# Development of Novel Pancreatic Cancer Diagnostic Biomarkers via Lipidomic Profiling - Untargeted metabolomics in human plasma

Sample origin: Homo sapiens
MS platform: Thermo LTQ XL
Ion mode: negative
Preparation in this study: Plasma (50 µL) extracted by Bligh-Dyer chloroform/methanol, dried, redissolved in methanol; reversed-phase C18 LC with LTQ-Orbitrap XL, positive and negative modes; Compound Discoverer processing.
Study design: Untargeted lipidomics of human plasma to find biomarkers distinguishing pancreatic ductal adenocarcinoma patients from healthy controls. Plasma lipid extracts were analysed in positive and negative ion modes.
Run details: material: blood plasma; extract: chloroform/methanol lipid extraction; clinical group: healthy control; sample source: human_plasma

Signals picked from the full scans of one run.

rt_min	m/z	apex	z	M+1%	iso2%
0.19	157.0	6.3e4	-	-	-
0.28	232.9	5.8e4	-	-	-
0.29	91.0	6.7e5	-	-	-
0.55	157.0	5.9e4	-	-	-
0.58	205.0	5.5e4	-	-	-
0.64	157.0	6.3e4	-	-	-
0.64	232.9	6.2e4	-	-	-
0.76	91.0	8.5e5	-	-	-
0.86	91.0	1.2e6	-	-	-
1.01	162.8	7.7e5	-	-	-
1.01	160.8	7.6e5	-	-	-
1.01	197.8	4.8e5	-	-	-
1.01	154.9	3.2e5	-	-	-
1.01	164.9	2.4e5	-	-	-
1.01	156.9	2.1e5	-	-	-
1.04	152.9	9.9e5	-	-	-
1.04	150.9	9.9e5	-	-	-
1.04	210.8	6.0e5	-	-	-
1.04	208.8	5.2e5	-	-	-
1.04	270.8	4.7e5	-	-	-
1.04	154.9	3.3e5	-	-	-
1.04	212.8	3.0e5	-	-	-
1.05	187.0	7.2e5	-	-	-
1.06	215.0	3.7e6	1	6	-
1.07	217.0	1.1e6	-	-	-
1.07	269.1	4.4e5	-	-	-
1.09	268.8	7.0e5	-	-	-
1.09	266.8	4.3e5	-	-	-
1.09	94.9	1.4e6	-	-	-
1.09	92.9	1.3e6	-	-	-
1.12	225.1	1.3e6	-	-	-
1.12	218.9	3.0e5	-	-	-
1.12	220.9	2.7e5	-	-	-
1.15	103.0	1.9e6	-	-	-
1.15	105.0	7.5e5	-	-	-
1.15	238.9	5.9e5	-	-	-
1.15	170.9	4.8e5	-	-	-
1.15	228.9	4.2e5	-	-	-
1.15	230.9	2.5e5	-	-	-
1.15	296.9	2.2e5	-	-	-
1.19	179.1	1.5e6	-	-	-
1.19	181.0	5.9e5	-	-	-
1.19	209.1	3.5e5	-	-	-
1.19	306.9	2.5e5	-	-	-
1.19	129.0	2.4e5	-	-	-
1.20	113.0	3.2e6	-	-	-
1.20	89.0	4.5e5	-	-	-
1.21	249.0	4.8e5	-	-	-
1.21	157.0	4.7e5	-	-	-
1.25	420.2	2.4e5	-	-	-
1.28	147.0	4.2e5	-	-	-
1.29	152.9	3.7e5	-	-	-
1.29	167.0	3.0e5	-	-	-
1.29	210.8	2.1e5	-	-	-
1.29	208.8	1.7e5	-	-	-
1.32	150.9	3.3e5	-	-	-
1.32	108.9	1.4e5	-	-	-
1.34	367.2	3.7e5	-	-	-
1.35	129.1	3.1e5	-	-	-
1.36	197.8	6.1e5	-	-	-
1.36	195.8	5.0e5	-	-	-
1.36	199.8	3.1e5	-	-	-
1.39	160.8	8.2e5	-	-	-
1.39	162.8	7.8e5	-	-	-
1.39	164.8	2.6e5	-	-	-
1.42	369.2	2.9e5	-	-	-
1.52	257.8	1.3e5	-	-	-
1.56	91.0	9.8e5	-	-	-
1.56	255.8	1.4e5	-	-	-
1.56	154.9	1.4e5	-	-	-
1.68	420.2	5.8e6	1	24	-
1.68	410.2	4.5e6	1	22	-
1.68	412.2	1.4e6	1	20	-
1.73	374.2	6.1e5	1	21	-
1.73	105.0	1.3e5	-	-	-
1.74	164.9	1.4e5	-	-	-
1.78	239.1	2.6e5	-	-	-
1.90	257.8	2.0e5	-	-	-
1.90	152.9	1.4e5	-	-	-
1.96	219.8	1.6e5	-	-	-
1.96	221.8	9.6e4	-	-	-
1.97	255.8	1.9e5	-	-	-
1.97	150.9	1.5e5	-	-	-
2.04	293.2	1.7e6	1	17	-
2.04	191.1	5.3e5	-	-	-
2.04	329.2	4.3e5	-	-	-
2.04	351.1	2.0e5	-	-	-
2.04	331.1	1.5e5	-	-	-
2.04	361.2	1.1e5	-	-	-
2.05	239.1	1.3e5	-	-	-
2.19	390.2	6.6e4	-	-	-
2.25	91.0	8.6e5	-	-	-
2.26	213.0	2.6e5	-	-	-
2.26	170.9	1.6e5	-	-	-
2.26	169.0	1.1e5	-	-	-
2.27	164.9	2.3e5	-	-	-
2.27	232.9	9.7e4	-	-	-
2.27	166.9	8.0e4	-	-	-
2.28	103.0	5.4e5	-	-	-
2.28	89.0	1.1e5	-	-	-
